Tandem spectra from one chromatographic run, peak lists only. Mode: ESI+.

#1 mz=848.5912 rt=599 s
547.4653 [22]
548.4714 [55]
549.4756 [95]
550.4811 [100]
551.4878 [69]
552.4949 [27]
553.5075 [16]
573.4796 [18]
574.4877 [51]
575.4921 [89]
576.4969 [94]
577.5014 [68]
578.5143 [15]
601.5110 [38]
602.5117 [49]
603.5193 [38]
604.5330 [14]
831.7186 [82]

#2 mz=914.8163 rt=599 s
88.1132 [30]
184.0733 [1]
601.5186 [9]
603.5317 [25]
615.4939 [2]
629.5522 [1]
897.7480 [10]
911.8740 [1]
914.8066 [100]

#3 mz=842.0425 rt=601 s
184.0722 [100]
519.4478 [10]
543.4327 [10]
545.4450 [10]
554.5258 [14]
561.4844 [21]
569.4489 [16]
573.4734 [35]
575.5041 [28]
599.4779 [11]
823.7327 [12]
825.6741 [46]

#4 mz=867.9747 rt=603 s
88.1126 [34]
89.1156 [15]
184.0683 [14]
523.4721 [100]
569.4711 [21]
578.5369 [19]
580.5364 [12]
595.4664 [30]
599.5201 [31]
601.5048 [18]
607.5648 [15]
608.5572 [31]
623.5109 [21]
682.5793 [13]
808.5699 [17]
850.7158 [21]
850.7801 [30]
851.7127 [29]

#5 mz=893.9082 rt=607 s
88.1136 [100]
89.1168 [30]
116.1444 [12]
549.4835 [22]
577.5070 [9]
578.5036 [7]
578.5447 [8]
593.5178 [8]
604.5336 [11]
605.5315 [11]
606.5192 [8]
606.5630 [17]
620.5313 [15]
621.4889 [8]
825.6971 [11]
876.7505 [14]
876.8153 [12]
893.9131 [13]

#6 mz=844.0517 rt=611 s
124.9929 [3]
184.0717 [100]
185.0695 [3]
265.2583 [7]
547.4838 [9]
571.4577 [7]
571.4841 [23]
573.4826 [21]
575.5146 [7]
577.5327 [10]
601.5285 [15]
659.5770 [3]
659.5988 [3]
689.6797 [8]
703.6476 [5]
827.6974 [9]
827.7302 [12]

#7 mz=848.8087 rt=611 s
547.4717 [13]
548.4751 [37]
549.4822 [59]
550.4899 [74]
551.4929 [75]
552.5052 [6]
553.5087 [6]
573.4872 [28]
574.4903 [82]
575.4949 [100]
576.5052 [82]
577.5081 [88]
578.5201 [6]
579.5240 [7]
601.5189 [7]
602.5222 [28]
603.5261 [38]
831.7341 [36]

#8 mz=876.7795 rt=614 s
574.4904 [2]
575.4972 [6]
576.5045 [14]
577.5092 [20]
578.5142 [21]
579.5181 [14]
580.5306 [2]
581.5337 [1]
600.5059 [3]
601.5115 [10]
602.5153 [15]
603.5185 [13]
604.5261 [7]
605.5292 [4]
691.6515 [1]
841.7458 [1]
859.7567 [17]
876.7834 [100]

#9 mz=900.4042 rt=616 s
263.2357 [4]
264.2396 [2]
265.2511 [3]
337.2731 [2]
339.2880 [3]
576.5051 [3]
599.5008 [49]
600.5040 [87]
601.5125 [70]
602.5184 [100]
603.5247 [39]
604.5352 [20]
605.5392 [6]
626.5198 [3]
864.7497 [6]
865.7536 [4]
882.7595 [42]
883.7632 [30]

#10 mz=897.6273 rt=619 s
293.2249 [4]
294.2295 [3]
311.2360 [8]
312.2403 [6]
313.2778 [6]
551.5029 [70]
552.5081 [100]
575.5012 [7]
576.5051 [13]
598.4902 [7]
599.5015 [12]
600.5026 [22]
601.5204 [6]
602.5195 [7]
623.5004 [33]
624.5061 [69]
880.7482 [36]
894.9150 [3]

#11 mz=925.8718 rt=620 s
575.5035 [15]
576.5076 [23]
578.5217 [10]
599.5035 [10]
600.5067 [18]
601.5196 [39]
602.5226 [61]
603.5352 [16]
604.5380 [27]
625.5194 [43]
626.5228 [71]
627.5352 [39]
628.5377 [63]
630.5543 [12]
651.5349 [10]
652.5388 [22]
890.7685 [16]
908.7779 [100]

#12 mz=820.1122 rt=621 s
184.0685 [10]
519.4423 [17]
521.4572 [67]
523.4853 [100]
547.4517 [17]
547.4808 [77]
549.4761 [26]
551.4780 [17]
575.4983 [70]

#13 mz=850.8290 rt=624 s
549.4849 [8]
550.4907 [21]
551.4969 [32]
552.5061 [37]
553.5090 [37]
575.5026 [28]
576.5066 [90]
577.5093 [100]
578.5208 [19]
579.5241 [22]
604.5345 [4]
605.5381 [6]
833.7512 [5]
848.0612 [2]

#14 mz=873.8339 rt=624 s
184.0720 [28]
551.5043 [5]
552.5049 [7]
573.4870 [14]
574.4872 [24]
575.5016 [100]
576.5026 [60]
577.5182 [52]
578.5225 [6]
599.5028 [19]
600.5007 [40]
601.5156 [62]
602.5237 [22]
603.5331 [14]
838.7446 [5]
839.7477 [4]
856.7466 [28]
857.7594 [8]

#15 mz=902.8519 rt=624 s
263.2367 [4]
264.2386 [3]
265.2510 [4]
266.2555 [3]
339.2881 [4]
340.2924 [4]
576.5032 [2]
577.5081 [2]
601.5181 [52]
602.5214 [94]
603.5247 [100]
604.5364 [66]
605.5398 [67]
631.5570 [2]
867.7728 [8]
885.7820 [53]
899.9227 [6]

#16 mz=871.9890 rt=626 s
184.0726 [100]
572.4902 [10]
573.4573 [7]
573.4926 [33]
573.5383 [6]
574.4896 [45]
575.5001 [64]
576.4987 [8]
577.5234 [7]
598.4769 [8]
599.5002 [32]
600.4953 [29]
600.5149 [9]
601.5252 [28]
687.6078 [12]
854.7097 [14]
854.7610 [12]
855.7247 [17]

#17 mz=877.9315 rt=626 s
264.2395 [3]
265.2486 [2]
575.5002 [14]
576.5048 [49]
577.5093 [93]
578.5156 [100]
579.5239 [69]
580.5270 [53]
601.5185 [9]
602.5215 [43]
603.5250 [85]
604.5288 [78]
605.5396 [11]
606.5433 [10]
842.7596 [4]
860.7685 [30]
874.9984 [4]

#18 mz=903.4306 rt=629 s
265.2498 [3]
578.5195 [3]
579.5252 [3]
599.5017 [3]
600.5057 [9]
601.5139 [29]
602.5206 [68]
603.5261 [100]
604.5334 [71]
605.5396 [54]
606.5446 [19]
607.5552 [3]
628.5337 [3]
629.5407 [4]
867.7625 [3]
868.7650 [2]
885.7804 [18]
886.7847 [16]

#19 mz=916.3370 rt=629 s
59.0624 [4]
590.5232 [3]
601.5173 [11]
602.5225 [25]
603.5250 [12]
604.5379 [3]
610.8694 [3]
611.8760 [37]
612.8862 [32]
613.8897 [12]
615.5339 [13]
616.5367 [30]
617.5446 [19]
618.5515 [23]
619.5547 [7]
898.7962 [7]
899.7952 [7]
916.3351 [100]

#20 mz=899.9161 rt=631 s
339.2857 [4]
575.5050 [4]
576.5010 [3]
577.5130 [18]
578.5187 [23]
599.4996 [44]
600.5054 [81]
601.5171 [79]
602.5214 [100]
603.5325 [27]
604.5350 [14]
605.5450 [3]
625.5244 [3]
626.5257 [10]
627.5325 [3]
864.7531 [5]
882.7615 [61]
883.7758 [7]

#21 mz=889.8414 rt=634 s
575.5002 [8]
576.5022 [14]
578.5273 [2]
587.5052 [5]
588.5067 [10]
589.5183 [53]
590.5203 [100]
591.5363 [32]
592.5356 [63]
601.5132 [35]
602.5230 [59]
603.5331 [17]
604.5316 [37]
615.5327 [6]
616.5388 [16]
618.5519 [4]
872.7783 [16]
886.9561 [3]

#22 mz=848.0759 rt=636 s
548.4814 [15]
549.4891 [23]
550.4940 [33]
551.4817 [6]
551.4960 [18]
573.4744 [13]
573.5054 [10]
574.4796 [22]
574.5002 [13]
575.5060 [100]
576.4844 [11]
576.4971 [13]
576.5282 [10]
577.5290 [18]
578.5204 [6]
602.5308 [8]
662.5984 [13]
830.7349 [24]

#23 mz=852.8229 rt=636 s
550.4893 [3]
551.5000 [15]
552.5062 [40]
553.5087 [40]
577.5185 [26]
578.5216 [89]
579.5246 [100]
581.5387 [2]
835.7650 [2]

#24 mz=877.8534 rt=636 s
239.2357 [2]
265.2518 [6]
266.2552 [3]
313.2729 [2]
339.2888 [3]
575.5015 [20]
576.5045 [30]
577.5151 [77]
578.5186 [100]
579.5306 [14]
580.0952 [3]
580.5320 [20]
603.5307 [62]
604.5352 [84]
605.5522 [6]
606.5474 [14]
860.7767 [20]
875.0040 [7]

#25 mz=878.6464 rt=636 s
265.2514 [3]
266.2549 [3]
575.5010 [6]
576.5048 [17]
577.5142 [60]
578.5192 [100]
579.5222 [87]
580.5353 [10]
581.5387 [10]
603.5328 [32]
604.5358 [79]
605.5388 [75]
606.5496 [5]
607.5533 [6]
861.7792 [12]
876.0046 [4]

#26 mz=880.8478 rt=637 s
576.5092 [4]
577.5107 [15]
578.5172 [44]
579.5237 [87]
580.5276 [100]
581.5313 [64]
582.5446 [5]
583.5470 [2]
603.5318 [2]
604.5317 [21]
605.5386 [52]
606.5424 [68]
607.5477 [45]
609.5624 [2]
863.7875 [7]

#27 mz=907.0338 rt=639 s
602.5188 [8]
603.5269 [23]
604.5336 [52]
605.5396 [84]
606.5439 [100]
607.5484 [74]
608.5582 [22]
609.5614 [13]
632.5627 [3]
889.8041 [16]
903.9334 [2]

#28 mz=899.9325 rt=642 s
184.0721 [3]
577.5195 [4]
578.5209 [6]
599.5005 [37]
600.5045 [74]
601.5180 [61]
602.5207 [100]
603.5338 [12]
604.5369 [10]
617.5493 [4]
626.5164 [3]
864.7545 [5]
882.7617 [55]
896.9105 [3]

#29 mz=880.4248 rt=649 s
577.5182 [44]
578.5220 [98]
579.5294 [66]
580.5369 [77]
581.5408 [29]
605.5507 [39]
606.5533 [100]
607.5576 [41]

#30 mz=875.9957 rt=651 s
263.2351 [3]
574.4871 [3]
575.5015 [51]
576.5044 [100]
577.5139 [51]
578.5182 [67]
601.5154 [38]
602.5200 [83]
603.5286 [23]
604.5326 [22]
690.6390 [20]
840.7480 [3]
858.7556 [20]

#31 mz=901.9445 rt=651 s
184.0727 [5]
600.5045 [4]
601.5157 [54]
602.5204 [100]
603.5317 [35]
604.5357 [53]
866.7644 [3]
884.7749 [23]

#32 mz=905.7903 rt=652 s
265.2520 [7]
266.2555 [3]
339.2888 [3]
341.3049 [3]
576.5063 [5]
577.5176 [10]
578.5208 [17]
603.5309 [72]
604.5350 [84]
605.5461 [94]
606.5497 [100]
607.5703 [19]
608.1696 [6]
608.5626 [26]
631.5648 [11]
632.5677 [22]
888.8071 [24]
902.9446 [8]

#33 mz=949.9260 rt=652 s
88.1126 [100]
89.1156 [11]
603.5295 [6]
604.5317 [10]
605.5376 [5]
607.5541 [5]
650.5129 [4]
665.4527 [4]
889.8217 [4]
932.7620 [4]

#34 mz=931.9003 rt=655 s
265.2520 [3]
576.5029 [4]
601.5182 [29]
602.5218 [46]
603.5336 [51]
604.5365 [74]
605.5500 [21]
606.5524 [34]
629.5498 [34]
630.5529 [58]
631.5646 [72]
632.5673 [100]
633.5827 [33]
634.5839 [57]
658.5828 [7]
896.8145 [6]
914.8251 [37]
928.8742 [7]

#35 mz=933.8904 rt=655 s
59.0627 [5]
602.5212 [12]
603.5256 [31]
604.5342 [49]
605.5417 [55]
606.5467 [56]
607.5519 [16]
608.5595 [11]
630.5497 [15]
631.5575 [47]
632.5665 [79]
633.5729 [97]
634.5786 [100]
635.5869 [30]
636.5913 [23]
660.5968 [6]
916.8303 [27]
930.8724 [7]

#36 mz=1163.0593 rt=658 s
264.2681 [3]
614.6215 [4]
632.6329 [17]
650.6488 [3]
884.7770 [5]
1145.0448 [100]
1163.0453 [83]

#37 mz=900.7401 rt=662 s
184.0731 [3]
263.2357 [2]
339.2892 [2]
599.5028 [5]
600.5059 [2]
601.5181 [100]
602.5222 [4]
603.5335 [61]
627.5342 [2]
865.7631 [3]
883.7737 [23]

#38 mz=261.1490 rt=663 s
98.9765 [100]
140.0008 [28]
140.9999 [40]
160.0317 [8]
201.0526 [66]
201.0926 [86]

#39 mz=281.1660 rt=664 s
121.0290 [3]
122.0299 [4]
123.0344 [4]
149.0233 [60]
150.0257 [87]
151.0273 [100]
205.0848 [3]
206.0878 [7]
207.0923 [21]
281.1662 [24]

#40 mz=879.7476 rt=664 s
577.5163 [53]
578.5213 [100]
579.5300 [58]
580.5360 [83]
597.4819 [4]
604.5372 [7]
605.5462 [53]
606.5523 [100]
623.4991 [3]
862.7877 [4]

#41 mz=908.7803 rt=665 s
577.5163 [4]
578.5205 [11]
579.5254 [11]
605.5490 [36]
606.5524 [91]
607.5560 [100]
608.5684 [52]
609.5710 [53]
633.5781 [3]
634.5824 [11]
635.5869 [14]
891.8259 [4]
905.9442 [4]

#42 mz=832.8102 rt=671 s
257.2462 [2]
533.5270 [10]
535.5434 [70]
559.5430 [41]
561.5600 [10]
815.7830 [2]
832.8100 [100]

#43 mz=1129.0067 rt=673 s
547.4678 [1]
549.4846 [1]
551.5052 [1]
573.4856 [6]
575.4999 [14]
577.5148 [10]
599.5095 [5]
601.5155 [5]
603.5334 [5]
827.6935 [1]
827.7245 [1]
829.7272 [11]
831.7457 [4]
837.7462 [1]
855.7415 [33]
857.7769 [1]
1111.9807 [3]
1129.0088 [100]

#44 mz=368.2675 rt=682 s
88.1126 [100]
89.1164 [37]
90.1176 [7]
102.1284 [2]
199.9660 [4]
302.1484 [4]
323.3138 [5]
351.2914 [4]
368.2688 [52]

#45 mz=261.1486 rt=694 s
88.1148 [12]
98.9749 [73]
99.9753 [26]
124.1142 [7]
135.0023 [22]
139.9995 [61]
141.0075 [23]
142.0367 [23]
152.1023 [16]
158.9978 [40]
219.0904 [9]
226.1438 [19]
242.9724 [100]
243.2002 [20]
244.1255 [40]
244.1509 [30]

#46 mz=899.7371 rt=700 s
263.2355 [2]
578.5264 [5]
599.5028 [35]
600.5047 [72]
601.5181 [48]
602.5199 [100]
603.5323 [5]
604.5367 [10]
626.5210 [3]
864.7548 [5]
882.7626 [58]
896.9152 [3]

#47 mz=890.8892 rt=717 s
547.5426 [14]
561.5593 [21]
575.5797 [9]
577.5174 [13]
589.5214 [13]
589.5904 [14]
590.5175 [10]
591.5330 [100]
591.6046 [75]
593.5477 [10]
603.5328 [54]
603.6019 [8]
605.5464 [10]
605.6223 [8]
617.5451 [17]
617.6210 [32]
619.6373 [30]
803.5510 [11]

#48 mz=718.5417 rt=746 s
184.0713 [4]
577.5179 [24]
603.5350 [98]
701.5156 [8]
718.5471 [100]

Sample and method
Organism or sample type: Mus musculus
Study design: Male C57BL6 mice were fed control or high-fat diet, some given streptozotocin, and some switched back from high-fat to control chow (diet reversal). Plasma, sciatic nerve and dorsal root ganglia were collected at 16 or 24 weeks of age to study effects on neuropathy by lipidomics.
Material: sciatic nerve
Treatment: high-fat diet
Time: 24 weeks of age
Strain: C57BL/6
Study: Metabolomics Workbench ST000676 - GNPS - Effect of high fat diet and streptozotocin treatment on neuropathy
